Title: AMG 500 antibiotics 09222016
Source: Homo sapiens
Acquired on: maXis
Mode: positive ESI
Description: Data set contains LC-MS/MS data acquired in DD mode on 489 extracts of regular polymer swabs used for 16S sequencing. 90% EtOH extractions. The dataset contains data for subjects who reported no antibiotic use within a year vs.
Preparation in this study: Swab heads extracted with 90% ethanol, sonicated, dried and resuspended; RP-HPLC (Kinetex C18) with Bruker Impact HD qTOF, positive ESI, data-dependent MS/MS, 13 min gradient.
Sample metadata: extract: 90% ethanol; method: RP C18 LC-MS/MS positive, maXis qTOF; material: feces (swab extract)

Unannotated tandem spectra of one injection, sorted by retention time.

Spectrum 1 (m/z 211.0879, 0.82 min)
-----
    85.0595 = 137
    109.0626 = 93
    113.9890 = 54
    147.9680 = 101
    147.9867 = 140
    149.0698 = 119
    168.0699 = 402
    185.9717 = 169
    188.9827 = 187
    192.0763 = 144
    193.1265 = 104
    196.0624 = 162
    211.0852 = 999
-----

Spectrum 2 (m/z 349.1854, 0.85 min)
-----
    81.0718 = 73
    89.0594 = 55
    95.0851 = 63
    97.9701 = 59
    101.0694 = 47
    110.0972 = 47
    125.0479 = 47
    129.0623 = 63
    129.1162 = 54
    131.0737 = 38
    140.0395 = 35
    161.1302 = 54
    171.0796 = 49
    171.1335 = 47
    174.9908 = 33
    185.0864 = 60
    185.1300 = 46
    187.1160 = 68
    203.0006 = 52
    211.0401 = 32
    212.9710 = 46
    218.0815 = 32
    239.1181 = 38
    242.9272 = 28
    247.1025 = 67
    318.0732 = 74
    325.0706 = 32
    325.8278 = 47
    327.1557 = 46
    328.1639 = 28
    330.1586 = 47
    331.0875 = 60
    349.1835 = 999
-----

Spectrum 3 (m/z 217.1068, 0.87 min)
-----
    98.0635 = 50
    100.0419 = 86
    100.9186 = 59
    135.1146 = 63
    139.0472 = 36
    141.1282 = 101
    143.9967 = 78
    145.1013 = 61
    151.1070 = 105
    172.9556 = 90
    185.0412 = 65
    200.1863 = 50
    217.1044 = 999
-----

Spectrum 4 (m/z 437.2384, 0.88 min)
-----
    87.0468 = 103
    129.9764 = 78
    147.0455 = 52
    173.0735 = 46
    181.0816 = 56
    195.0971 = 25
    196.0539 = 43
    199.0963 = 54
    209.1095 = 70
    215.8871 = 57
    233.0623 = 27
    238.0300 = 37
    238.9142 = 49
    259.1153 = 32
    273.9712 = 35
    285.8564 = 52
    297.1136 = 25
    303.1301 = 41
    312.1775 = 38
    329.1793 = 100
    355.1980 = 35
    359.9265 = 35
    377.2301 = 30
    379.2074 = 44
    393.2042 = 48
    412.1779 = 49
    414.2883 = 52
    414.7286 = 21
    435.1937 = 51
    437.2353 = 999
-----

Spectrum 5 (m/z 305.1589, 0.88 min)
-----
    98.0975 = 76
    109.0515 = 88
    113.0624 = 91
    143.0097 = 115
    143.8595 = 97
    145.9926 = 109
    149.0373 = 71
    163.1564 = 62
    181.0362 = 68
    184.0937 = 32
    203.0307 = 62
    205.0988 = 91
    213.8877 = 94
    217.9688 = 71
    223.1002 = 71
    227.8935 = 47
    233.2370 = 79
    238.9387 = 50
    255.1654 = 59
    257.9884 = 68
    263.8943 = 35
    265.0444 = 50
    280.8068 = 44
    281.7053 = 53
    281.9169 = 123
    299.2198 = 68
    300.0128 = 88
    305.1571 = 999
-----

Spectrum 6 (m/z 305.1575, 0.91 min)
-----
    84.0827 = 124
    99.0858 = 132
    109.0994 = 88
    111.0851 = 108
    115.0090 = 140
    142.0169 = 128
    157.1261 = 156
    160.0978 = 108
    163.0863 = 84
    163.9997 = 148
    172.0963 = 128
    173.9971 = 92
    216.9105 = 156
    232.1011 = 72
    233.9866 = 152
    235.1736 = 112
    235.9967 = 68
    244.9079 = 100
    259.1609 = 160
    261.0828 = 72
    263.8654 = 116
    264.0522 = 76
    280.9909 = 96
    288.0115 = 160
    290.9349 = 176
    295.9689 = 88
    299.8698 = 132
    303.1438 = 196
    303.2305 = 104
    303.2472 = 156
    305.1572 = 999
-----

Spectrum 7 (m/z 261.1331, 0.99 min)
-----
    79.0618 = 81
    81.0466 = 130
    145.0511 = 55
    147.0834 = 79
    148.0667 = 32
    155.0634 = 49
    163.9749 = 57
    169.0739 = 65
    178.0316 = 53
    195.0636 = 47
    201.0231 = 47
    212.0966 = 65
    224.0953 = 67
    230.0431 = 81
    232.0815 = 65
    233.9865 = 59
    236.8732 = 75
    259.1041 = 67
    261.1325 = 999
-----

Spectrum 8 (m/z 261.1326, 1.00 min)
-----
    86.0979 = 22
    128.0721 = 27
    145.0733 = 43
    155.1451 = 24
    161.0049 = 32
    171.0845 = 24
    173.0955 = 67
    179.0790 = 35
    191.0538 = 34
    197.0813 = 31
    200.0804 = 35
    211.0933 = 32
    214.9224 = 38
    215.0455 = 44
    239.0190 = 31
    249.0339 = 41
    259.1150 = 130
    261.1313 = 999
-----

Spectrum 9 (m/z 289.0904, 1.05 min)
-----
    81.0348 = 158
    97.1020 = 111
    106.0741 = 128
    113.0587 = 137
    129.0075 = 171
    130.0928 = 201
    131.0787 = 158
    132.1013 = 128
    137.1033 = 55
    142.9408 = 90
    155.8947 = 149
    184.9107 = 111
    190.8737 = 98
    197.0137 = 81
    223.9954 = 120
    231.0804 = 166
    237.8795 = 149
    242.0752 = 188
    287.1203 = 132
    289.0920 = 999
-----

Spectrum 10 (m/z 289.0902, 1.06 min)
-----
    85.1062 = 40
    95.0844 = 47
    109.1032 = 50
    115.0506 = 166
    125.0224 = 47
    128.0270 = 43
    130.0864 = 26
    136.9555 = 58
    144.0682 = 27
    144.1006 = 70
    145.0651 = 30
    146.0371 = 34
    146.0605 = 32
    148.8521 = 39
    160.0268 = 36
    164.0724 = 37
    175.0053 = 28
    179.0010 = 32
    203.0330 = 31
    215.9559 = 50
    216.0892 = 34
    227.2015 = 23
    228.0725 = 27
    241.1648 = 34
    243.0615 = 65
    247.0551 = 40
    252.1333 = 25
    261.8901 = 48
    264.9109 = 33
    265.0363 = 40
    266.0339 = 26
    266.9098 = 33
    272.2042 = 34
    285.0667 = 36
    287.1154 = 32
    289.0901 = 999
-----

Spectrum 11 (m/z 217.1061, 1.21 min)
-----
    84.9613 = 91
    88.9545 = 125
    121.0605 = 108
    133.0000 = 101
    138.9350 = 125
    143.0340 = 61
    147.9871 = 84
    161.0096 = 37
    170.9982 = 71
    194.9959 = 78
    217.1081 = 999
-----

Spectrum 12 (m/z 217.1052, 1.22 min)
-----
    101.9767 = 129
    105.0462 = 146
    128.0173 = 81
    130.0858 = 146
    132.0679 = 154
    169.9181 = 116
    172.0702 = 107
    202.8894 = 64
    204.0134 = 201
    217.1059 = 999
-----

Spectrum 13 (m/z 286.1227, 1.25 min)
-----
    83.0512 = 60
    83.0853 = 44
    88.0213 = 73
    97.0999 = 50
    103.0418 = 50
    115.0510 = 999
    116.0700 = 44
    125.0843 = 41
    125.0951 = 47
    127.0251 = 150
    127.0575 = 52
    128.0302 = 47
    135.1047 = 98
    139.1145 = 48
    154.0798 = 58
    155.0780 = 50
    157.0321 = 44
    159.0238 = 259
    170.0692 = 41
    191.0916 = 48
    193.0159 = 44
    198.0572 = 44
    212.0243 = 50
    215.0672 = 73
    238.9802 = 38
    241.0634 = 851
    241.1039 = 139
    242.0688 = 85
    257.2225 = 44
    258.0388 = 63
    259.0310 = 92
    262.9782 = 41
    268.0876 = 75
    268.9201 = 67
    280.9396 = 47
    286.1218 = 148
-----

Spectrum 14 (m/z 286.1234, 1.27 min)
-----
    81.0681 = 27
    83.0879 = 30
    85.0687 = 35
    85.1017 = 27
    94.0743 = 42
    95.0527 = 31
    103.0405 = 65
    103.0754 = 79
    115.0518 = 999
    116.0585 = 52
    121.0969 = 34
    127.0237 = 170
    128.0654 = 29
    143.1072 = 30
    149.1345 = 42
    159.0214 = 203
    159.9771 = 31
    160.0317 = 30
    165.9873 = 31
    189.9893 = 29
    201.0111 = 30
    204.0572 = 32
    205.1918 = 34
    215.9608 = 46
    221.0275 = 36
    221.1036 = 113
    227.1940 = 26
    230.1118 = 30
    241.0641 = 604
    242.0639 = 87
    243.0840 = 27
    244.1377 = 34
    247.9113 = 42
    248.2276 = 27
    263.0081 = 38
    270.0860 = 30
-----

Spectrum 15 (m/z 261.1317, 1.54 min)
-----
    87.0500 = 124
    126.9839 = 78
    133.0854 = 57
    136.0994 = 64
    142.0653 = 119
    151.9777 = 97
    158.9764 = 90
    163.1437 = 100
    170.0602 = 78
    191.0023 = 105
    197.1203 = 29
    203.0055 = 78
    219.1679 = 31
    237.0044 = 107
    242.8359 = 76
    245.0924 = 128
    258.2234 = 64
    259.1093 = 76
    261.1311 = 999
-----

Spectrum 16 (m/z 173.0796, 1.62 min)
-----
    84.9631 = 306
    104.0075 = 170
    125.9922 = 166
    126.0946 = 106
    132.0024 = 119
    143.0667 = 132
    143.9980 = 98
    145.0729 = 64
    149.9320 = 128
    149.9516 = 145
    155.1088 = 153
    173.0777 = 999
-----

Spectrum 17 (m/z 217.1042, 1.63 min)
-----
    105.0342 = 95
    133.9301 = 75
    143.9995 = 128
    144.0811 = 69
    147.0432 = 104
    151.9376 = 45
    155.0665 = 89
    167.9807 = 113
    175.9710 = 116
    198.1095 = 86
    217.1030 = 999
-----

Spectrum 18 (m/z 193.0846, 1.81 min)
-----
    74.9542 = 162
    119.9436 = 116
    135.0433 = 379
    135.0823 = 92
    146.0608 = 296
    152.0698 = 185
    170.9407 = 55
    174.9708 = 102
    181.0802 = 120
    183.0796 = 171
    193.0845 = 999
-----

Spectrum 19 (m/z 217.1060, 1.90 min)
-----
    99.0471 = 98
    131.0047 = 82
    137.0151 = 69
    143.9959 = 76
    144.0826 = 118
    151.9008 = 91
    151.9359 = 47
    162.0086 = 112
    169.9541 = 65
    174.9738 = 45
    175.9377 = 67
    175.9752 = 71
    188.0617 = 45
    193.8351 = 74
    199.9831 = 67
    212.9561 = 60
    215.2282 = 89
    217.1053 = 999
-----

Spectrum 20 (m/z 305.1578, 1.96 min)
-----
    125.0043 = 127
    150.0573 = 130
    165.9713 = 109
    175.0902 = 116
    186.0617 = 98
    200.1708 = 87
    200.9525 = 69
    220.8862 = 127
    226.0219 = 116
    226.8921 = 112
    227.2072 = 152
    239.9870 = 134
    253.8757 = 94
    258.0112 = 87
    260.8997 = 83
    261.9848 = 119
    264.9043 = 83
    265.9168 = 94
    267.8720 = 148
    281.9128 = 54
    303.1964 = 94
    305.1540 = 999
-----

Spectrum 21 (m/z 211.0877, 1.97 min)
-----
    102.9717 = 68
    141.0957 = 97
    146.9248 = 94
    149.0591 = 92
    154.9902 = 63
    163.9372 = 72
    168.0699 = 335
    183.0921 = 169
    184.0946 = 101
    186.9333 = 58
    187.9132 = 77
    192.0665 = 70
    193.0867 = 89
    196.0628 = 195
    199.1525 = 53
    211.0866 = 999
-----

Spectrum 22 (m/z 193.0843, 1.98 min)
-----
    81.0486 = 173
    89.9428 = 125
    91.0565 = 125
    105.0694 = 303
    109.0996 = 138
    110.0718 = 177
    135.0489 = 182
    163.9425 = 99
    168.9461 = 125
    181.0744 = 125
    186.9389 = 186
    193.0863 = 999
-----

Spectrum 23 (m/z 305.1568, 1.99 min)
-----
    89.0623 = 105
    96.0896 = 108
    115.0983 = 98
    157.0130 = 68
    190.9116 = 51
    211.1519 = 58
    219.2024 = 68
    227.8756 = 54
    236.0005 = 105
    244.1774 = 119
    245.8879 = 78
    253.8805 = 115
    270.1777 = 98
    303.1387 = 146
    305.1562 = 999
-----

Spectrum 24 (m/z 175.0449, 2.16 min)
-----
    84.9596 = 81
    117.0414 = 165
    126.0438 = 115
    133.0386 = 157
    140.9906 = 50
    144.0938 = 45
    146.0417 = 235
    155.0470 = 364
    161.0452 = 137
    175.0468 = 999
-----

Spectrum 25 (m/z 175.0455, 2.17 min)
-----
    86.9762 = 80
    120.9827 = 88
    125.0013 = 57
    126.0430 = 84
    128.1061 = 82
    132.1022 = 55
    133.0351 = 102
    133.0959 = 60
    133.9280 = 113
    150.9616 = 60
    151.9355 = 80
    155.0465 = 137
    158.0026 = 77
    172.0232 = 88
    175.0460 = 999
-----

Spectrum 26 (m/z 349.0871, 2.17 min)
-----
    82.0305 = 116
    110.0971 = 58
    115.0050 = 122
    123.0165 = 116
    130.0689 = 89
    160.9839 = 72
    166.0512 = 100
    169.0801 = 91
    177.0425 = 221
    181.0395 = 100
    194.9701 = 111
    195.0477 = 75
    203.0653 = 116
    204.1201 = 58
    207.1227 = 78
    214.0714 = 78
    223.1487 = 66
    236.1426 = 69
    239.9686 = 83
    247.1250 = 86
    267.0972 = 66
    279.9945 = 89
    286.0637 = 89
    287.9908 = 91
    290.0653 = 86
    291.0763 = 196
    295.0672 = 78
    304.9074 = 138
    323.8614 = 75
    327.1800 = 111
    332.9825 = 66
    337.9189 = 64
    342.0596 = 83
    347.1680 = 80
    347.2126 = 80
    349.0915 = 999
-----

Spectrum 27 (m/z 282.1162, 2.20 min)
-----
    85.0687 = 28
    101.0633 = 28
    110.0732 = 391
    111.0765 = 79
    119.0605 = 27
    122.1129 = 27
    123.0805 = 999
    124.0876 = 902
    125.0910 = 53
    126.0389 = 55
    131.0743 = 33
    133.0862 = 67
    137.0843 = 87
    139.0988 = 27
    144.0506 = 95
    149.0657 = 28
    149.1308 = 36
    154.0755 = 37
    159.0767 = 28
    165.0353 = 27
    171.0130 = 27
    181.0532 = 29
    186.1079 = 32
    188.0338 = 29
    189.1089 = 37
    195.0669 = 39
    204.1179 = 40
    205.1189 = 51
    218.9901 = 34
    221.1436 = 138
    222.1454 = 39
    223.1020 = 75
    238.0977 = 39
    253.1114 = 120
    280.0801 = 29
    282.1128 = 49
-----

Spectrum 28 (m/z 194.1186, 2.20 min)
-----
    96.0472 = 157
    110.0714 = 134
    119.9602 = 207
    125.0690 = 244
    133.1040 = 189
    134.9414 = 97
    136.0738 = 115
    138.0709 = 170
    147.1122 = 180
    154.0909 = 221
    164.9673 = 147
    171.1145 = 92
    171.7918 = 78
    175.9763 = 97
    180.0294 = 175
    183.0795 = 161
    192.1414 = 129
    194.1212 = 999
-----

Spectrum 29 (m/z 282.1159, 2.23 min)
-----
    81.0464 = 25
    89.0599 = 33
    110.0725 = 551
    111.0742 = 69
    122.0706 = 26
    123.0805 = 931
    124.0878 = 999
    125.0897 = 79
    137.0850 = 23
    139.0972 = 23
    144.0495 = 31
    162.0949 = 23
    163.0989 = 23
    204.1097 = 39
    221.1393 = 118
    249.1353 = 47
    253.1154 = 163
    254.1174 = 57
-----

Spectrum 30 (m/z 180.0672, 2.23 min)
-----
    94.0657 = 263
    95.9748 = 21
    105.0463 = 142
    111.9675 = 29
    120.0451 = 71
    121.0289 = 39
    124.0782 = 43
    126.9720 = 19
    131.9717 = 41
    135.0122 = 36
    135.0503 = 31
    136.0719 = 26
    138.0554 = 99
    139.9607 = 34
    140.0236 = 25
    144.0421 = 21
    145.0694 = 40
    152.9570 = 18
    157.0429 = 40
    162.0497 = 24
    180.0649 = 999
-----

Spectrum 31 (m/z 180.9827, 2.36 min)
-----
    76.9809 = 496
    78.9782 = 34
    81.0361 = 285
    89.0161 = 125
    97.9712 = 50
    98.9794 = 63
    99.0014 = 351
    99.0434 = 34
    100.0079 = 33
    102.9924 = 30
    109.0283 = 84
    117.0121 = 190
    120.0433 = 41
    121.0097 = 36
    122.0965 = 37
    123.0787 = 35
    123.9396 = 15
    126.9437 = 51
    128.0016 = 55
    134.9764 = 108
    136.0987 = 35
    145.0052 = 400
    145.9335 = 35
    146.0033 = 36
    146.8855 = 13
    153.0286 = 35
    153.9908 = 34
    162.9718 = 60
    163.0160 = 101
    164.0662 = 39
    165.0114 = 30
    175.0298 = 46
    180.9828 = 999
-----

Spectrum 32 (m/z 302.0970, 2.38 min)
-----
    79.0568 = 22
    91.0563 = 32
    108.0802 = 57
    117.0535 = 17
    123.0691 = 18
    124.0809 = 32
    134.0611 = 24
    135.0578 = 349
    136.0769 = 387
    137.0825 = 210
    138.0863 = 21
    154.0881 = 254
    155.0920 = 24
    166.0308 = 59
    167.0282 = 20
    168.0488 = 818
    169.0507 = 54
    174.9999 = 22
    177.0603 = 18
    252.1169 = 20
    254.0919 = 34
    268.1113 = 36
    269.1174 = 179
    270.1195 = 27
    302.0972 = 999
-----

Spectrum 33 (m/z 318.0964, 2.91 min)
-----
    89.0569 = 58
    95.0883 = 121
    108.0819 = 109
    117.0601 = 99
    125.0047 = 66
    131.0965 = 65
    132.0806 = 85
    134.0607 = 100
    136.0791 = 151
    137.0877 = 82
    141.0725 = 102
    149.0718 = 119
    149.1320 = 63
    150.0722 = 71
    155.0848 = 63
    166.0927 = 136
    168.0473 = 60
    169.0522 = 71
    170.0753 = 75
    170.1003 = 71
    182.0914 = 61
    185.1164 = 70
    188.0856 = 63
    194.0811 = 87
    200.0562 = 66
    210.1637 = 85
    215.0492 = 90
    229.1286 = 126
    242.1417 = 61
    251.0056 = 83
    259.1237 = 73
    271.1501 = 68
    299.1434 = 61
    301.1570 = 87
    316.1693 = 85
    318.0954 = 999
-----

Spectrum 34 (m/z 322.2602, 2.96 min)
-----
    121.0815 = 43
    125.0803 = 50
    127.0605 = 46
    129.0720 = 71
    132.1035 = 175
    136.0789 = 49
    143.0865 = 44
    148.0445 = 47
    148.0966 = 54
    156.0713 = 54
    160.0922 = 64
    161.1433 = 51
    168.0683 = 49
    171.1428 = 73
    188.1051 = 78
    193.1224 = 49
    206.1328 = 51
    211.0861 = 44
    215.1356 = 113
    226.0381 = 51
    226.1127 = 54
    230.2107 = 291
    230.7697 = 56
    231.2160 = 49
    251.1193 = 43
    256.1762 = 46
    264.1241 = 46
    272.2191 = 46
    276.1478 = 43
    287.1020 = 44
    297.9695 = 61
    302.1446 = 60
    309.1441 = 46
    320.2420 = 83
    320.6563 = 71
    322.2600 = 999
-----

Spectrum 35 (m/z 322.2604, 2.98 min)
-----
    86.0633 = 57
    88.0783 = 71
    95.0880 = 160
    99.0430 = 69
    105.0692 = 122
    118.0881 = 162
    126.0841 = 63
    132.1016 = 105
    144.1206 = 51
    153.1311 = 89
    160.9941 = 81
    171.1446 = 53
    173.1343 = 87
    177.1325 = 51
    179.0335 = 91
    184.1044 = 65
    186.1859 = 219
    190.1141 = 63
    198.0578 = 63
    199.1679 = 63
    227.1226 = 73
    228.1246 = 79
    228.1587 = 65
    230.2145 = 182
    252.1346 = 55
    258.2011 = 67
    259.2152 = 57
    261.1218 = 57
    272.1493 = 53
    274.2421 = 89
    288.1248 = 61
    302.1512 = 53
    303.1080 = 65
    304.1187 = 65
    319.1538 = 97
    322.2585 = 999
-----

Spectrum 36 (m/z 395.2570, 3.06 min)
-----
    93.0740 = 89
    93.9858 = 41
    95.0503 = 50
    105.0695 = 59
    107.0869 = 45
    109.1013 = 60
    121.0770 = 41
    121.1031 = 62
    123.0338 = 45
    123.0948 = 42
    132.0625 = 44
    142.0725 = 43
    145.0998 = 45
    153.1037 = 53
    155.0738 = 46
    159.1210 = 47
    175.0385 = 71
    179.0800 = 56
    190.1314 = 43
    193.0552 = 43
    213.0755 = 44
    231.1377 = 58
    250.1536 = 39
    251.1525 = 42
    261.1126 = 56
    263.1540 = 66
    272.1797 = 43
    306.1912 = 47
    337.1626 = 46
    359.2741 = 102
    360.2673 = 46
    375.1369 = 41
    393.1909 = 71
    393.2262 = 61
    393.2949 = 107
    395.2552 = 999
-----

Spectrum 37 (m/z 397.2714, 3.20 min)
-----
    87.0437 = 17
    95.0518 = 28
    107.0495 = 17
    131.0936 = 23
    133.0858 = 59
    137.0612 = 20
    155.0744 = 37
    163.0842 = 41
    163.1408 = 19
    165.0684 = 19
    167.0906 = 18
    182.0471 = 29
    186.1546 = 17
    189.1642 = 17
    221.2251 = 30
    229.1530 = 24
    237.1675 = 17
    255.0731 = 24
    261.1096 = 18
    280.1514 = 18
    289.1346 = 20
    301.2150 = 22
    312.1673 = 17
    312.7729 = 21
    337.1672 = 34
    339.2702 = 17
    340.1824 = 17
    350.1825 = 18
    357.2814 = 125
    358.9331 = 23
    375.0435 = 20
    393.8816 = 18
    395.1632 = 100
    395.2411 = 51
    395.7585 = 17
    397.2719 = 999
-----

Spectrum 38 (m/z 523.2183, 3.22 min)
-----
    79.0560 = 49
    89.0605 = 98
    122.0757 = 76
    133.0881 = 56
    141.0719 = 43
    143.0856 = 71
    145.0996 = 59
    146.1026 = 58
    154.0808 = 52
    177.1125 = 66
    190.0726 = 40
    193.0517 = 47
    195.1235 = 38
    197.1136 = 39
    201.1305 = 74
    202.1300 = 62
    203.1261 = 42
    205.1597 = 61
    213.1383 = 52
    228.0878 = 45
    249.1935 = 45
    269.1588 = 42
    283.1278 = 43
    284.1568 = 42
    302.1288 = 39
    411.2171 = 43
    415.2338 = 41
    463.1954 = 218
    475.2016 = 42
    480.9129 = 44
    502.3453 = 41
    505.2776 = 48
    520.3248 = 77
    520.3860 = 57
    521.3248 = 47
    523.2143 = 999
-----

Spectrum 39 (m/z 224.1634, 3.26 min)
-----
    95.0933 = 527
    99.0803 = 708
    115.0553 = 599
    135.0710 = 436
    155.9781 = 599
    160.1223 = 908
    165.0563 = 599
    172.9063 = 363
    179.0616 = 999
    189.1408 = 454
    191.0010 = 399
    194.9970 = 654
    199.9971 = 654
    201.1267 = 472
-----

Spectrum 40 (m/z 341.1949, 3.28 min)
-----
    93.0702 = 55
    131.0517 = 60
    131.0880 = 44
    137.0993 = 52
    142.0358 = 70
    149.0269 = 62
    161.1004 = 78
    167.0330 = 42
    170.1531 = 57
    171.0138 = 55
    180.0540 = 62
    185.0274 = 89
    191.0894 = 47
    199.0240 = 49
    206.0969 = 44
    207.0467 = 55
    210.0904 = 55
    211.1534 = 65
    215.1416 = 52
    229.1560 = 52
    236.1355 = 66
    248.1551 = 65
    251.1111 = 42
    253.1237 = 52
    269.1324 = 47
    275.0503 = 57
    279.1630 = 54
    279.7318 = 44
    281.2149 = 42
    296.1212 = 79
    304.1460 = 57
    306.1349 = 57
    308.1412 = 47
    319.7412 = 57
    339.2005 = 92
    341.1943 = 999
-----
